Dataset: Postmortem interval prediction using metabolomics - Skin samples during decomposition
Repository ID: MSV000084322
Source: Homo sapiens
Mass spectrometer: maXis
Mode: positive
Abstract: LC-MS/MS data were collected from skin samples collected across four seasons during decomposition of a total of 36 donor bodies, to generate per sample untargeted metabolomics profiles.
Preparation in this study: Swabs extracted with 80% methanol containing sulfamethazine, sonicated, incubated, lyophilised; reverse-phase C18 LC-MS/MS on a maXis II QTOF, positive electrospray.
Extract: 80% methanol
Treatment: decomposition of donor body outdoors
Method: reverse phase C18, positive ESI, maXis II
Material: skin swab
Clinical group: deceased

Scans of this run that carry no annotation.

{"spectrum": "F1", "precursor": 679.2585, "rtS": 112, "data": [[291.0966,9],[337.0244,7],[337.1021,100],[338.1235,13],[339.0228,12],[339.1168,9],[361.8240,3],[363.1759,11],[365.0755,18],[365.1447,76],[365.8360,4],[366.0592,4],[366.1243,7],[366.2544,10],[370.1751,4],[372.1908,3],[436.0545,9],[523.4426,7]]}

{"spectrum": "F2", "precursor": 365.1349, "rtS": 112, "data": [[163.0728,100],[242.1203,89],[320.1833,26],[363.2285,49]]}

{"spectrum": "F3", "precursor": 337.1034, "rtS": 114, "data": [[336.9807,5],[337.0508,27],[337.0889,100],[337.1116,69]]}

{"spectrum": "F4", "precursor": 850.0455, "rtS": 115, "data": [[234.9639,16],[246.9168,20],[248.9063,15],[254.9770,17],[319.9233,28],[368.9839,18],[471.9721,20],[503.1106,15],[541.9830,18],[564.9527,19],[675.9319,29],[696.0225,17],[806.7994,17],[807.9135,15],[807.9702,47],[808.0153,100],[809.0091,32],[850.0370,56]]}

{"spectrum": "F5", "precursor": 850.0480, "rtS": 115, "data": [[236.9607,11],[245.9402,10],[247.9411,13],[256.9548,11],[298.8980,12],[299.9362,9],[318.9078,9],[383.8489,14],[391.9106,8],[563.9427,8],[594.1288,8],[643.0555,14],[675.9630,12],[807.8273,9],[807.9310,18],[807.9994,100],[808.9910,18],[809.0345,8]]}

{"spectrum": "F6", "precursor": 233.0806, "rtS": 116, "data": [[233.0151,20],[233.0325,18],[233.0771,100]]}

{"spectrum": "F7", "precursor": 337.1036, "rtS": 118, "data": [[337.0172,3],[337.0616,10],[337.1034,100],[337.2289,1],[337.2520,2]]}

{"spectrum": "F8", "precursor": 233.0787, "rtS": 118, "data": [[171.0621,11],[233.0776,100]]}

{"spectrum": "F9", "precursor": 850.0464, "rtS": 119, "data": [[185.9496,15],[243.9363,13],[248.9172,13],[249.9790,12],[291.0798,14],[348.9590,14],[359.9459,13],[380.1506,12],[429.1396,13],[513.9290,16],[543.7915,17],[563.9659,22],[636.0050,13],[695.9771,18],[807.9645,68],[808.0116,100],[808.9673,27],[848.0709,12]]}

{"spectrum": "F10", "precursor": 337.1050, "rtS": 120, "data": [[320.1037,8],[337.1073,100]]}

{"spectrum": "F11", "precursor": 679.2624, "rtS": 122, "data": [[183.0885,7],[213.0540,8],[253.0383,9],[279.0744,9],[334.2380,4],[337.1002,60],[337.6949,4],[338.1020,17],[365.0315,5],[365.0685,18],[365.1358,100],[366.1451,15],[367.1414,11],[485.1421,4],[517.1166,5]]}

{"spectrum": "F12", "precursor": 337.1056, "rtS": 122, "data": [[174.9842,70],[298.3169,66],[313.0759,100],[335.1149,40]]}

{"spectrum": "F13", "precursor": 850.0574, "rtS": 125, "data": [[246.9212,23],[265.1140,19],[274.9641,20],[310.1199,18],[319.9048,18],[349.0865,20],[366.9757,16],[440.9809,16],[471.9306,15],[491.1830,13],[505.1409,14],[523.9406,13],[636.4750,16],[655.9586,22],[675.8571,15],[675.9762,25],[808.0080,100],[808.9987,15]]}

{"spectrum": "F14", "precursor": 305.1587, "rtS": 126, "data": [[85.0310,100],[183.0952,85],[259.0457,80],[276.0425,58],[289.2321,83],[303.0500,48],[303.1582,95]]}

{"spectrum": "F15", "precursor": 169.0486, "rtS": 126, "data": [[109.0311,100],[141.0338,46],[141.0539,43],[151.0317,39]]}

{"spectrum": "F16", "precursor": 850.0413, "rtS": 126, "data": [[174.9680,22],[228.9057,23],[232.9162,20],[269.9615,24],[319.9446,17],[341.8887,19],[376.9478,20],[389.1275,23],[431.9456,26],[460.9435,17],[484.1502,22],[563.0718,19],[676.9855,20],[807.7435,21],[807.8483,23],[807.9168,25],[808.0007,100],[808.9898,41]]}

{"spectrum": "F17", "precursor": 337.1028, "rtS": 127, "data": [[109.1086,7],[197.1237,9],[335.2562,7],[337.0985,100]]}

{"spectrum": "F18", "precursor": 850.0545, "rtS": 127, "data": [[235.9774,15],[250.9331,26],[297.9278,15],[299.8979,21],[319.8851,16],[337.9486,22],[340.9379,16],[480.8513,16],[503.5959,16],[563.9686,41],[564.9421,17],[584.9885,19],[675.9709,16],[807.7586,17],[807.8773,18],[807.9699,73],[808.0105,100],[850.0623,68]]}

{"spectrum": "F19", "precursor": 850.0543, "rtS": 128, "data": [[219.0675,14],[245.9039,16],[245.9323,14],[249.9015,15],[299.9294,27],[314.2133,17],[324.9205,21],[327.0509,18],[368.9941,18],[617.1052,19],[675.9783,61],[807.8425,18],[807.9252,18],[808.0076,100],[808.6130,14],[808.9379,14],[809.0134,28],[850.0457,66]]}

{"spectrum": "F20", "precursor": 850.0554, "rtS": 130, "data": [[299.2030,10],[320.9386,10],[328.9796,9],[389.9209,11],[460.9157,10],[471.9675,9],[501.1047,13],[501.1507,11],[507.1700,11],[543.9668,10],[563.9759,10],[675.8910,11],[675.9954,11],[807.8291,12],[807.9418,32],[808.0026,100],[809.0105,14],[850.0513,23]]}

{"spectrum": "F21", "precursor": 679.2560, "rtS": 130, "data": [[219.9821,8],[303.0860,6],[337.0599,8],[337.1111,34],[338.0749,9],[339.0392,6],[339.1122,6],[347.1161,4],[365.0202,4],[365.0621,11],[365.1347,100],[366.0988,4],[366.1478,17],[517.0937,3],[533.0356,3],[533.0925,4],[586.7830,6],[591.0331,4]]}

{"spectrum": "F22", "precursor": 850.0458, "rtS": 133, "data": [[148.0534,10],[185.0684,10],[201.1042,9],[210.9460,12],[212.9170,9],[359.9461,9],[445.1194,9],[501.1446,15],[557.0690,11],[621.2822,9],[655.8613,10],[655.9476,19],[675.9107,10],[807.9287,42],[807.9897,100],[808.1523,9],[809.0312,8],[850.0543,29]]}

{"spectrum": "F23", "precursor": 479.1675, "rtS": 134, "data": [[115.0362,27],[133.0538,34],[164.0713,26],[166.0594,30],[185.0872,78],[195.0552,33],[197.0934,37],[209.0816,100],[227.0840,58],[236.1400,32],[263.0698,24],[263.0906,34],[281.0732,31],[281.1007,54],[282.0973,25],[282.1153,26],[299.0985,27],[317.1240,50]]}

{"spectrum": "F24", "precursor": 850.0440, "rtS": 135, "data": [[227.9265,12],[228.9180,13],[230.9220,19],[281.1206,17],[298.9194,12],[299.9343,17],[328.0268,16],[390.2302,13],[449.9592,18],[451.9403,13],[501.1516,12],[523.9601,13],[541.9229,14],[544.9797,16],[655.9803,14],[675.9870,33],[807.9994,100],[808.9836,18]]}

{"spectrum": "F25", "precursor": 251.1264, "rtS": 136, "data": [[193.7868,100]]}

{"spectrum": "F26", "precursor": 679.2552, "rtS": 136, "data": [[185.0874,7],[199.1081,10],[243.0911,12],[297.1113,6],[337.0891,49],[337.4012,6],[338.0334,4],[338.1131,10],[365.0616,4],[365.1367,100],[366.0732,6],[366.0977,14],[366.1391,21],[367.1236,7],[367.2039,8],[406.1635,10],[470.1406,6],[640.0098,5]]}

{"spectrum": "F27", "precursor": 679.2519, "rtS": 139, "data": [[150.0685,7],[163.0492,6],[164.0665,6],[218.9953,7],[243.1070,9],[249.1506,8],[250.0500,7],[269.0282,8],[278.0186,7],[289.0006,6],[303.0912,9],[337.0885,49],[338.1070,15],[345.1629,7],[365.1308,100],[366.1318,18],[367.1475,10],[677.2887,7]]}

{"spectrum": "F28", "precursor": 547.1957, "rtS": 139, "data": [[219.0460,20],[233.0534,11],[233.0760,32],[235.0862,14],[251.0970,11],[286.9794,21],[289.1479,19],[297.0398,15],[317.0070,12],[337.1062,100],[338.0619,8],[338.1057,38],[339.0990,4],[344.1509,13],[385.1721,20],[418.2025,11],[471.1370,7]]}

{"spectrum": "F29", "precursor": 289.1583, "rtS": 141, "data": [[126.0484,7],[129.0538,7],[140.0349,10],[192.1069,10],[200.1683,6],[211.2063,11],[242.0752,4],[243.0674,6],[249.0360,6],[255.1218,19],[272.1338,11],[283.0038,3],[289.1578,100]]}

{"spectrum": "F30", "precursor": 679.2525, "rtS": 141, "data": [[163.0744,7],[186.0898,7],[227.0864,6],[243.0955,9],[337.0204,6],[337.0691,18],[337.1034,81],[338.1050,12],[339.1038,9],[339.1391,8],[365.1306,100],[366.1053,17],[366.1375,32],[377.2039,6],[451.0458,6],[483.2340,7],[539.0838,6],[621.3181,7]]}

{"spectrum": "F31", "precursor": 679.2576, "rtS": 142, "data": [[249.1086,4],[277.0502,5],[302.9804,6],[326.1750,3],[336.9750,4],[337.1031,48],[338.0360,3],[339.1323,5],[341.1565,4],[363.1967,5],[365.1357,100],[366.1308,10],[367.1428,6],[382.1872,4],[429.0208,3],[676.2750,5]]}

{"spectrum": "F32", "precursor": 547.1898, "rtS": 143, "data": [[163.0785,28],[171.0994,13],[182.9720,19],[233.0807,30],[234.0741,13],[251.0883,12],[305.1129,12],[337.0223,25],[337.0516,27],[337.1042,100],[338.1063,60],[363.1462,20],[365.1317,32],[366.1140,12],[407.1122,13],[451.0576,18],[498.2103,18],[547.1970,30]]}

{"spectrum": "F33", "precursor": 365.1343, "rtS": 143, "data": [[179.0611,10],[183.1006,11],[187.0919,8],[198.0177,12],[209.0329,5],[209.0889,10],[224.0829,11],[227.0847,11],[243.0544,8],[261.0685,5],[331.1158,10],[338.1981,9],[349.0988,7],[361.7768,6],[365.1308,100]]}

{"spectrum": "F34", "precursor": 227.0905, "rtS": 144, "data": [[127.0650,17],[149.0644,34],[155.0646,24],[167.0648,12],[167.8693,4],[180.1119,19],[181.0068,17],[181.0512,62],[181.1060,16],[209.0833,65],[210.2104,20],[227.0945,100]]}

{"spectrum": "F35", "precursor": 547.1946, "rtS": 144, "data": [[108.0463,15],[133.9521,10],[163.0593,30],[163.0851,13],[209.0743,14],[233.0740,17],[241.1050,12],[251.1358,12],[259.0875,11],[315.0817,14],[337.0539,27],[337.1042,100],[338.0421,12],[338.0930,11],[338.1056,13],[339.1001,10],[359.9479,10],[423.1879,11]]}

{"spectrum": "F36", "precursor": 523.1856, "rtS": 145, "data": [[85.0277,15],[145.0485,13],[163.0603,9],[189.0527,10],[191.0993,11],[209.0758,20],[233.0668,11],[249.1011,12],[258.9986,10],[265.0953,13],[283.1644,10],[322.9313,9],[331.0988,11],[337.0146,10],[337.1043,100],[338.0676,11],[338.1171,32],[339.1057,10]]}

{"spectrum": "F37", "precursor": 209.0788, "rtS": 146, "data": [[149.0593,2],[209.0791,100]]}

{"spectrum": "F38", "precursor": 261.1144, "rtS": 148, "data": [[97.0652,75],[151.0450,91],[155.0989,49],[185.0787,67],[206.0969,59],[225.1536,96],[227.1547,100],[243.1111,22],[244.9939,29]]}

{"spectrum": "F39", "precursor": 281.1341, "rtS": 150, "data": [[81.0653,88],[188.1149,100],[213.1865,90],[235.0963,59],[247.2437,66],[263.1139,66],[263.2093,42],[265.1356,52],[265.2374,38],[266.1644,23],[273.1814,44]]}

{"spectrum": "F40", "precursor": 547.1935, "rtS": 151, "data": [[234.0808,13],[250.0925,10],[287.1042,10],[295.0678,9],[306.1080,8],[336.9935,10],[337.0265,14],[337.1048,100],[338.0609,15],[338.1091,20],[343.1544,13],[355.1202,11],[360.1443,10],[377.0611,11],[396.1353,8],[515.0776,9],[527.2539,9],[545.2263,13]]}

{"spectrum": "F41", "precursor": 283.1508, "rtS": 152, "data": [[99.0461,20],[121.0459,9],[121.1074,9],[131.0910,9],[153.1287,9],[163.1130,7],[171.0210,10],[181.0802,7],[225.1133,12],[229.1209,10],[247.2313,9],[261.0308,7],[265.1473,16],[265.2232,9],[265.2536,18],[266.2617,14],[267.1182,10],[283.1469,100]]}

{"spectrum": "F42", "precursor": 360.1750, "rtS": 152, "data": [[100.0492,14],[105.0311,18],[123.0197,11],[153.0487,10],[157.1044,13],[163.0499,27],[163.0767,100],[164.0760,10],[179.0676,8],[207.0459,8],[207.0907,8],[221.0598,10],[236.0062,11],[291.1613,10],[313.0818,9],[315.1109,12],[332.1465,9],[338.1570,11]]}

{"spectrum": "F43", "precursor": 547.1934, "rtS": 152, "data": [[168.0730,9],[230.1387,10],[233.0555,10],[233.0836,28],[281.1453,12],[283.1590,9],[299.0919,7],[313.0861,9],[317.1465,8],[333.1153,11],[337.0367,13],[337.1042,100],[338.1050,37],[339.1069,8],[373.1342,7],[387.1803,9],[415.0961,8],[545.1686,7]]}

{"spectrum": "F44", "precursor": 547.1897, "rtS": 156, "data": [[100.0749,11],[217.1161,14],[228.0565,13],[229.0449,10],[233.0634,12],[238.1683,10],[246.9905,9],[262.0706,11],[283.1503,11],[331.1196,11],[335.1177,8],[337.1003,100],[338.0926,32],[339.0848,10],[339.2131,9],[355.1255,11],[365.1328,8],[393.1637,9]]}

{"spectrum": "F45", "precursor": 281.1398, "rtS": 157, "data": [[99.9464,11],[111.1219,16],[154.0590,25],[167.0930,31],[167.1413,26],[171.1381,5],[177.0511,23],[223.0958,10],[247.1282,15],[247.2174,6],[263.1212,5],[279.1498,15],[281.1426,100]]}

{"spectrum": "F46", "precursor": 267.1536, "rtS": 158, "data": [[86.0713,23],[135.1198,21],[163.0996,12],[166.1253,12],[172.0991,18],[175.0946,16],[175.1477,16],[213.1139,17],[231.1151,30],[231.2075,3],[232.1125,14],[247.1303,11],[249.0919,25],[249.1291,14],[250.1719,15],[265.1241,11],[265.2447,13],[267.1519,100]]}

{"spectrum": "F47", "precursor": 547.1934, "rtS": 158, "data": [[233.0664,17],[233.0867,10],[244.0933,12],[247.0315,9],[249.1045,12],[267.1743,10],[268.1212,12],[271.0782,12],[300.1553,10],[305.0781,9],[311.1546,14],[337.1049,100],[338.1089,48],[341.0980,12],[387.1381,15],[400.1163,9],[449.9393,10],[459.2034,11]]}

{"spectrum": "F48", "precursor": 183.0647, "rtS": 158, "data": [[95.0474,35],[99.0482,39],[123.0469,79],[123.0767,58],[125.0605,30],[140.0460,72],[141.9611,51],[155.0556,100],[156.0498,45],[156.0786,82],[159.9631,62]]}

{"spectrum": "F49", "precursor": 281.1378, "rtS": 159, "data": [[97.0988,100],[109.1013,80],[139.1207,87],[163.1098,67],[175.0780,46],[191.1826,67],[192.9921,41],[207.0810,26],[213.1490,52],[221.1274,55],[231.0470,77],[247.1361,80],[247.2483,67],[249.0589,58],[263.1393,99],[265.2557,72],[279.1111,68],[279.1995,77]]}

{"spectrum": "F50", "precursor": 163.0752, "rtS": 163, "data": [[106.0353,30],[125.0301,100],[126.0978,58]]}

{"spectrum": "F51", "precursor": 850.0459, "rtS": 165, "data": [[165.9246,12],[181.9580,9],[228.9177,7],[232.0582,9],[236.9641,21],[257.1067,8],[257.9444,9],[257.9622,7],[343.0953,7],[431.9547,10],[563.9730,16],[571.2039,8],[675.9266,12],[675.9730,25],[807.6219,8],[807.9291,13],[808.0090,100],[809.0240,18]]}

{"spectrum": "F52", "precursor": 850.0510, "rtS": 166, "data": [[161.0297,6],[228.9017,7],[268.9076,8],[317.9273,7],[319.9126,10],[411.9325,6],[415.1388,8],[456.9711,10],[535.1400,10],[536.1281,7],[543.9621,8],[655.9827,13],[675.9723,17],[807.8467,8],[808.0015,100],[808.9749,13],[809.0281,13],[809.9788,7]]}

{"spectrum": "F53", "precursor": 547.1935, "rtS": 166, "data": [[128.0585,11],[179.1002,10],[207.1259,8],[223.0614,10],[232.0831,11],[233.0518,7],[295.1075,7],[307.1608,9],[335.0846,10],[337.1012,100],[338.1071,36],[339.0944,7],[339.1199,15],[339.1689,7],[401.1742,10],[447.0857,10],[483.9710,9],[547.1980,8]]}

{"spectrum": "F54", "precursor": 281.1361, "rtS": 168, "data": [[97.0248,75],[97.0633,68],[99.0361,68],[119.0878,100],[121.0413,67],[139.0244,66],[157.0437,60],[159.1314,99],[177.1557,48],[189.0786,64],[193.0641,54],[205.2094,60],[209.0854,58],[217.1644,66],[245.1454,66],[263.0205,51],[263.1390,69],[265.1418,55]]}

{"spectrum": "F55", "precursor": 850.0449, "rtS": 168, "data": [[221.1631,12],[227.9064,12],[227.9351,13],[238.8611,12],[267.1171,12],[275.9723,11],[291.9344,11],[359.9364,10],[360.0698,11],[543.9484,24],[563.9829,13],[675.9863,25],[677.9651,10],[807.8284,11],[807.9078,24],[807.9667,100],[808.0158,90],[850.0406,38]]}

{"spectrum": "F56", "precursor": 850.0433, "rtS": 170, "data": [[163.0777,10],[233.9791,9],[248.9169,9],[249.0838,9],[252.1294,11],[299.9294,8],[331.1386,9],[359.8649,8],[451.8195,8],[471.9613,10],[655.9944,10],[675.9269,12],[675.9810,10],[695.9512,8],[807.8322,8],[807.9960,100],[809.0109,21],[850.0441,46]]}

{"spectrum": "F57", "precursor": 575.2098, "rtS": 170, "data": [[110.0743,10],[165.0902,11],[176.1055,15],[210.1549,10],[233.0734,20],[249.1102,13],[261.1153,17],[265.0952,18],[267.1317,16],[268.0813,11],[307.1290,11],[337.1015,35],[357.0222,12],[365.1356,44],[366.1282,21],[390.2393,11],[496.1593,11],[575.2014,100]]}

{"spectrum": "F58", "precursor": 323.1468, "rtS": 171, "data": [[105.0279,10],[155.0712,14],[167.1424,13],[170.0596,16],[176.0279,13],[195.1773,17],[199.1712,10],[204.0826,13],[214.9794,19],[222.0829,11],[231.1310,13],[237.1334,15],[247.1042,13],[249.1015,25],[266.0987,12],[321.1065,10],[321.2131,9],[323.1448,100]]}

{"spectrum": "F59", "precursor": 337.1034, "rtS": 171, "data": [[105.0403,4],[125.0934,3],[167.0703,3],[172.0502,3],[191.0091,3],[200.0396,4],[216.9422,4],[231.1105,3],[249.1193,9],[251.0958,3],[271.1388,4],[283.0509,4],[292.1850,5],[305.0853,4],[305.1273,3],[319.1616,4],[335.1480,4],[337.1035,100]]}

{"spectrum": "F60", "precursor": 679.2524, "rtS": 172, "data": [[127.0233,9],[149.0514,7],[165.0592,7],[261.1746,7],[267.1099,7],[281.1165,8],[337.0546,9],[337.1040,63],[338.1038,10],[339.1672,7],[365.0011,9],[365.0597,19],[365.1350,100],[366.0843,8],[366.1272,20],[366.1450,22],[367.1264,7],[367.1648,8]]}
